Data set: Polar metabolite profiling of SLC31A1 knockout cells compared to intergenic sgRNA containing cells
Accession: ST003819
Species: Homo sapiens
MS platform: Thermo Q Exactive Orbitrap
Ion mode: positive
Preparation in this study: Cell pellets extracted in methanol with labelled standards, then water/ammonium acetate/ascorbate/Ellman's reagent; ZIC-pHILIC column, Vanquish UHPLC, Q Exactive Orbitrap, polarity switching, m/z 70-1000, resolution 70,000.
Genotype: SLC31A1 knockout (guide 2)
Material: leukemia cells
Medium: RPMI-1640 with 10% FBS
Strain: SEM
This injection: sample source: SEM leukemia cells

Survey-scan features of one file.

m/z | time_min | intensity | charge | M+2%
151.086 | 4.05 | 2.0e5 | - | -
422.977 | 4.06 | 3.1e5 | - | -
195.076 | 4.06 | 2.0e5 | - | -
450.973 | 4.06 | 1.9e5 | - | -
229.082 | 4.06 | 1.5e5 | - | -
197.128 | 4.06 | 1.4e5 | - | -
445.935 | 4.08 | 5.5e5 | - | -
446.219 | 4.08 | 3.3e5 | - | -
218.082 | 4.08 | 1.8e5 | - | -
290.269 | 4.08 | 1.6e5 | - | -
420.332 | 4.08 | 1.4e5 | - | -
213.087 | 4.10 | 9.2e5 | - | -
176.092 | 4.10 | 8.3e5 | 1 | -
449.980 | 4.10 | 3.7e5 | - | -
259.081 | 4.10 | 1.7e5 | - | -
110.060 | 4.10 | 1.2e5 | - | -
112.039 | 4.12 | 8.9e5 | - | -
230.066 | 4.12 | 4.2e5 | - | -
319.020 | 4.12 | 2.9e5 | - | -
445.735 | 4.12 | 2.6e5 | - | -
335.106 | 4.12 | 2.2e5 | - | -
447.941 | 4.12 | 1.9e5 | - | -
219.076 | 4.12 | 1.9e5 | - | -
842.950 | 4.14 | 6.4e5 | 1 | -
301.136 | 4.14 | 2.1e5 | - | -
158.190 | 4.14 | 1.6e5 | - | -
180.102 | 4.14 | 1.2e5 | - | -
336.023 | 4.16 | 1.0e6 | - | -
446.003 | 4.16 | 7.0e5 | - | -
337.031 | 4.16 | 6.0e5 | - | -
469.202 | 4.16 | 2.5e5 | - | -
215.066 | 4.16 | 2.3e5 | - | -
112.050 | 4.16 | 1.9e5 | - | -
113.023 | 4.16 | 1.4e5 | - | -
203.055 | 4.16 | 1.3e5 | - | -
219.174 | 4.16 | 1.2e5 | - | -
85.076 | 4.18 | 5.8e5 | - | -
127.032 | 4.18 | 2.4e5 | - | -
103.086 | 4.18 | 2.2e5 | - | -
162.055 | 4.18 | 1.5e5 | - | -
90.108 | 4.18 | 1.4e5 | - | -
272.076 | 4.18 | 1.4e5 | - | -
430.948 | 4.18 | 1.3e5 | - | -
167.045 | 4.18 | 1.3e5 | - | -
217.104 | 4.20 | 3.5e5 | - | -
844.947 | 4.20 | 1.9e5 | - | -
200.092 | 4.22 | 2.0e5 | - | -
237.039 | 4.22 | 1.7e5 | - | -
155.034 | 4.22 | 1.6e5 | - | -
161.038 | 4.24 | 4.2e5 | - | -
143.027 | 4.26 | 7.7e5 | - | -
173.044 | 4.26 | 4.3e5 | - | -
137.082 | 4.26 | 4.3e5 | - | -
179.093 | 4.26 | 2.3e5 | - | -
114.055 | 4.26 | 2.2e5 | - | -
193.108 | 4.26 | 1.8e5 | - | -
138.102 | 4.26 | 1.6e5 | - | -
175.098 | 4.26 | 1.3e5 | - | -
124.050 | 4.26 | 1.3e5 | - | -
142.061 | 4.26 | 1.2e5 | - | -
161.082 | 4.26 | 1.2e5 | - | -
164.093 | 4.26 | 1.1e5 | - | -
98.071 | 4.28 | 5.9e5 | - | -
112.087 | 4.28 | 4.2e5 | - | -
163.098 | 4.28 | 1.8e5 | - | -
155.093 | 4.28 | 1.5e5 | - | -
73.076 | 4.29 | 7.3e5 | - | -
97.076 | 4.29 | 4.0e5 | - | -
154.097 | 4.29 | 2.8e5 | - | -
102.066 | 4.29 | 2.5e5 | - | -
110.071 | 4.29 | 2.4e5 | - | -
169.108 | 4.29 | 2.0e5 | - | -
90.108 | 4.29 | 1.8e5 | - | -
165.077 | 4.29 | 1.6e5 | - | -
123.066 | 4.29 | 1.5e5 | - | -
247.038 | 4.29 | 1.4e5 | - | -
218.103 | 4.29 | 1.2e5 | - | -
128.082 | 4.29 | 1.2e5 | - | -
153.077 | 4.29 | 1.2e5 | - | -
309.065 | 4.29 | 1.2e5 | - | -
130.097 | 4.29 | 1.1e5 | - | -
130.050 | 4.31 | 1.5e5 | - | -
481.048 | 4.33 | 5.8e5 | - | -
143.076 | 4.33 | 3.1e5 | - | -
143.074 | 4.33 | 1.3e5 | - | -
107.060 | 4.33 | 1.3e5 | - | -
188.092 | 4.35 | 2.2e5 | - | -
221.059 | 4.35 | 1.4e5 | - | -
181.108 | 4.35 | 1.3e5 | - | -
208.119 | 4.35 | 1.2e5 | - | -
187.071 | 4.37 | 3.1e5 | - | -
420.955 | 4.41 | 1.7e5 | - | -
143.035 | 4.41 | 1.6e5 | - | -
143.089 | 4.41 | 1.4e5 | - | -
136.062 | 4.43 | 5.6e5 | - | -
155.081 | 4.47 | 1.0e6 | 1 | -
157.061 | 4.47 | 9.0e5 | 1 | -
414.224 | 4.47 | 2.5e5 | - | -
210.134 | 4.47 | 1.2e5 | - | -
139.050 | 4.49 | 4.6e5 | - | -
